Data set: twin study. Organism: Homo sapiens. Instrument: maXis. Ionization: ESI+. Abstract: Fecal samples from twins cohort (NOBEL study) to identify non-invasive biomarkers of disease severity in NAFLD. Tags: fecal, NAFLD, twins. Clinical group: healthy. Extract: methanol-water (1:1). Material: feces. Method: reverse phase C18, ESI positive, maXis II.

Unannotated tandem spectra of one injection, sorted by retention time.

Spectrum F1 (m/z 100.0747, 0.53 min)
97.007  21%
98.005  9%
100.074  100%

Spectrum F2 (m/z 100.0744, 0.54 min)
97.024  9%
100.076  100%

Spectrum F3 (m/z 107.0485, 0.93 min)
79.054  7%
86.008  10%
107.047  100%

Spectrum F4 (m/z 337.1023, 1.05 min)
135.091  7%
159.986  10%
160.011  8%
168.068  10%
187.029  12%
259.061  11%
272.043  8%
283.147  7%
286.911  8%
337.103  100%

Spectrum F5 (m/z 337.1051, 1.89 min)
128.984  7%
188.126  5%
216.103  5%
270.696  4%
290.877  6%
317.115  5%
318.848  8%
331.212  8%
335.166  5%
337.102  100%

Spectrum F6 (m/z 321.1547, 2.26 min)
110.109  8%
155.083  7%
159.009  8%
180.998  8%
185.081  8%
194.048  10%
203.092  19%
221.098  15%
238.038  7%
321.155  100%

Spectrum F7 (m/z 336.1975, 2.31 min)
238.083  15%
274.196  6%
296.214  38%
296.254  6%
296.719  23%
299.078  7%
300.216  7%
313.035  7%
321.282  6%
336.198  100%

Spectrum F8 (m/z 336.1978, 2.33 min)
98.095  6%
140.990  5%
238.085  8%
239.086  7%
278.155  6%
287.213  7%
287.710  4%
296.212  27%
296.713  5%
336.198  100%

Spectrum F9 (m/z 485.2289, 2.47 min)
180.100  25%
199.085  10%
329.192  10%
350.196  15%
423.226  100%
424.234  33%
425.223  17%
439.215  21%
467.215  18%
485.234  18%

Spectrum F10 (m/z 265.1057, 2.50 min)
86.096  8%
120.087  9%
130.089  9%
135.089  8%
166.090  13%
186.137  11%
216.083  8%
246.078  10%
248.097  9%
265.105  100%

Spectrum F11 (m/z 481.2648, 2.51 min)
86.097  13%
121.060  13%
154.104  11%
164.082  11%
218.062  11%
227.045  11%
284.085  11%
317.093  11%
458.156  13%
481.262  100%

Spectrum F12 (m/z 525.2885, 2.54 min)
126.058  10%
159.060  7%
243.079  7%
268.084  6%
274.136  6%
290.065  7%
359.092  8%
399.062  7%
406.860  6%
525.285  100%

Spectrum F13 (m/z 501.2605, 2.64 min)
87.041  9%
89.061  16%
116.068  12%
133.084  11%
199.098  17%
232.094  11%
334.065  9%
498.250  16%
498.758  20%
501.259  100%

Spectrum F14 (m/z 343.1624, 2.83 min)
160.134  10%
165.061  9%
262.015  8%
284.080  9%
290.188  8%
313.181  10%
315.175  10%
326.014  8%
341.268  11%
343.160  100%

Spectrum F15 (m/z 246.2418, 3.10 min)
106.088  7%
164.150  9%
178.026  11%
210.089  5%
224.118  7%
227.172  6%
246.245  100%

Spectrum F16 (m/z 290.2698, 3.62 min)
118.086  12%
119.084  14%
142.937  9%
150.939  7%
210.994  14%
232.104  7%
242.242  14%
247.186  16%
290.271  100%

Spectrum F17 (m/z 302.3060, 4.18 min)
88.078  11%
106.084  7%
152.899  6%
177.010  7%
195.143  9%
206.024  5%
240.266  5%
256.250  6%
292.154  7%
302.307  100%

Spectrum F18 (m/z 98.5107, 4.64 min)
77.998  12%
86.509  29%
87.004  60%
96.009  100%
96.507  12%

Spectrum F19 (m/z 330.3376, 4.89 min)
97.098  8%
105.031  8%
106.087  12%
109.096  7%
116.000  6%
131.085  6%
178.019  6%
187.145  7%
293.300  8%
330.339  100%

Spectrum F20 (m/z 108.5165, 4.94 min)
77.997  5%
87.004  100%
96.008  20%
106.013  15%

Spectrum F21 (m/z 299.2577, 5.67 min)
81.069  35%
83.084  22%
97.100  20%
111.116  27%
141.126  100%
245.226  27%
253.253  45%
263.236  38%
281.249  34%
299.260  97%

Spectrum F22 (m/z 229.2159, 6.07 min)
81.068  12%
85.100  17%
89.056  19%
97.100  11%
103.075  19%
121.088  12%
154.050  12%
187.924  11%
203.886  13%
229.218  100%

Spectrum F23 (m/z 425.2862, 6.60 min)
97.038  9%
97.104  11%
123.107  9%
129.067  7%
233.119  13%
265.110  5%
324.131  11%
423.304  8%
425.285  100%

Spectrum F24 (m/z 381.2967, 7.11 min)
185.012  9%
189.004  20%
203.027  11%
213.038  10%
336.268  10%
337.166  11%
339.184  65%
340.185  10%
341.180  10%
381.295  100%

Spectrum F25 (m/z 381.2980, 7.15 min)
83.083  9%
132.994  9%
142.980  10%
176.987  11%
185.007  13%
187.007  9%
246.909  9%
271.098  9%
357.194  12%
381.297  100%

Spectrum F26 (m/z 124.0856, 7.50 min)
83.058  4%
84.058  7%
124.085  100%

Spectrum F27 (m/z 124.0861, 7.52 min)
84.057  6%
124.085  100%

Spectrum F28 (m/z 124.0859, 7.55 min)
107.056  11%
124.086  100%

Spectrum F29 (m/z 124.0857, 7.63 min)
116.972  4%
124.086  100%

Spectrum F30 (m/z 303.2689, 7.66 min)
92.059  7%
120.058  10%
121.061  13%
133.061  7%
174.006  4%
279.900  3%
303.268  100%

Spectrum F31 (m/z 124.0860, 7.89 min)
123.088  26%
124.056  17%
124.086  100%

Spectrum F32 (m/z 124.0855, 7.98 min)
83.060  15%
124.085  100%

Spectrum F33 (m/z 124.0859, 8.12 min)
83.057  12%
124.086  100%

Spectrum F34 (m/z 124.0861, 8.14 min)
97.049  3%
116.979  2%
124.085  100%

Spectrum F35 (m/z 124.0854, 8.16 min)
82.067  4%
107.046  4%
124.085  100%

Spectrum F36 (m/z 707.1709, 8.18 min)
184.073  21%
223.060  12%
225.053  12%
299.060  10%
372.096  13%
373.096  12%
429.093  8%
431.087  6%
447.115  7%
707.168  100%

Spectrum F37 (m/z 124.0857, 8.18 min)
79.053  6%
82.943  6%
83.061  14%
84.055  4%
124.086  100%

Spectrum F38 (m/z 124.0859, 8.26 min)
122.962  4%
123.089  22%
123.962  5%
123.993  4%
124.033  5%
124.087  100%

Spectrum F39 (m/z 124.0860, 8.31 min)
123.089  20%
123.970  4%
124.034  6%
124.085  100%

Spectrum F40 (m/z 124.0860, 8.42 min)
83.062  13%
97.076  4%
124.084  100%

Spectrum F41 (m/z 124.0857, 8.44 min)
83.059  12%
84.062  3%
107.058  4%
116.972  5%
124.085  100%

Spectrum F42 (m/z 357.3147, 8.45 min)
91.052  2%
107.046  1%
119.047  2%
121.060  1%
133.063  3%
134.066  1%
171.093  4%
231.186  1%
355.310  37%
357.315  100%

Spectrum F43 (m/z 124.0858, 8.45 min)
83.062  6%
99.079  4%
124.084  100%

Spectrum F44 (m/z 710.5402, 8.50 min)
199.148  8%
309.259  19%
337.251  16%
338.250  8%
355.264  56%
356.270  9%
412.281  8%
430.296  100%
431.296  22%
710.537  12%

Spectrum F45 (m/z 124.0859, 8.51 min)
123.055  4%
123.090  11%
123.954  5%
124.086  100%

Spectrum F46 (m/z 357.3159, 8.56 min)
107.050  4%
119.046  3%
121.062  2%
143.060  3%
158.084  8%
160.096  2%
171.091  7%
355.311  89%
357.315  100%

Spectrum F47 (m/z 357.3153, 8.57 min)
87.975  4%
95.079  4%
144.060  4%
147.082  6%
171.090  17%
172.095  5%
209.906  4%
355.259  7%
355.312  100%
357.316  76%

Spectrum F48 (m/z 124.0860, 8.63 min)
83.061  11%
124.085  100%

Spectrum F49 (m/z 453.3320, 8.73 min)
105.067  6%
155.011  5%
162.894  4%
187.036  100%
188.033  4%
205.034  4%
207.060  4%
257.188  5%
450.338  4%
453.333  59%

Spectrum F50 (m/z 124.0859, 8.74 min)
123.087  14%
123.963  5%
124.034  5%
124.086  100%
124.141  5%

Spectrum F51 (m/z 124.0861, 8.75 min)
83.060  3%
124.085  100%

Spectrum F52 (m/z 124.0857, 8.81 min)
83.061  10%
124.087  100%

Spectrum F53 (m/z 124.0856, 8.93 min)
82.941  2%
84.044  2%
84.060  2%
106.018  2%
124.086  100%

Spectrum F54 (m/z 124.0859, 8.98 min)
83.061  3%
84.041  3%
124.085  100%

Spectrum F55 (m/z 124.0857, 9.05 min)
83.058  9%
107.061  4%
124.086  100%

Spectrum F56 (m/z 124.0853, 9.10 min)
82.935  3%
83.063  4%
124.086  100%

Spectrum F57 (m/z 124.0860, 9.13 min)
84.043  6%
124.086  100%

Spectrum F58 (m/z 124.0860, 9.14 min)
83.055  3%
124.085  100%

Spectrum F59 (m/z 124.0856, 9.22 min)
83.056  1%
122.023  2%
124.086  100%

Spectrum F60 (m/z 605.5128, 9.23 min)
321.240  4%
323.258  4%
602.531  3%
603.380  3%
603.497  65%
605.510  100%

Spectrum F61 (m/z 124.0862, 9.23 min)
83.060  5%
84.024  4%
124.085  100%

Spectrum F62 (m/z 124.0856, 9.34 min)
83.060  11%
124.086  100%

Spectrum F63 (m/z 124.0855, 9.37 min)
107.059  4%
124.086  100%

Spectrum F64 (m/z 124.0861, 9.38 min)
84.057  5%
124.084  100%

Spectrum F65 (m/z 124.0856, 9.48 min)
83.059  8%
109.062  2%
124.086  100%

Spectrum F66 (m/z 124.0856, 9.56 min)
83.059  13%
84.054  3%
84.084  6%
100.947  2%
107.057  4%
124.085  100%

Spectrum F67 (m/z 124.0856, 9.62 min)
82.938  2%
107.057  4%
124.085  100%

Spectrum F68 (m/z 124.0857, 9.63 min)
83.057  6%
84.053  5%
124.086  100%

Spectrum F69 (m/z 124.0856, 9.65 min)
83.059  3%
84.053  5%
107.056  4%
108.067  4%
124.085  100%

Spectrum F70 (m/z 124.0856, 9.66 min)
83.061  4%
124.086  100%

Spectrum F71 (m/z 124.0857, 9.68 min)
83.058  7%
84.044  4%
107.063  4%
124.086  100%

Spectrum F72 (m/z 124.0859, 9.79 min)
83.057  4%
124.086  100%

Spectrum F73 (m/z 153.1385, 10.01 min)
94.066  8%
96.066  8%
110.072  4%
125.111  6%
153.140  100%
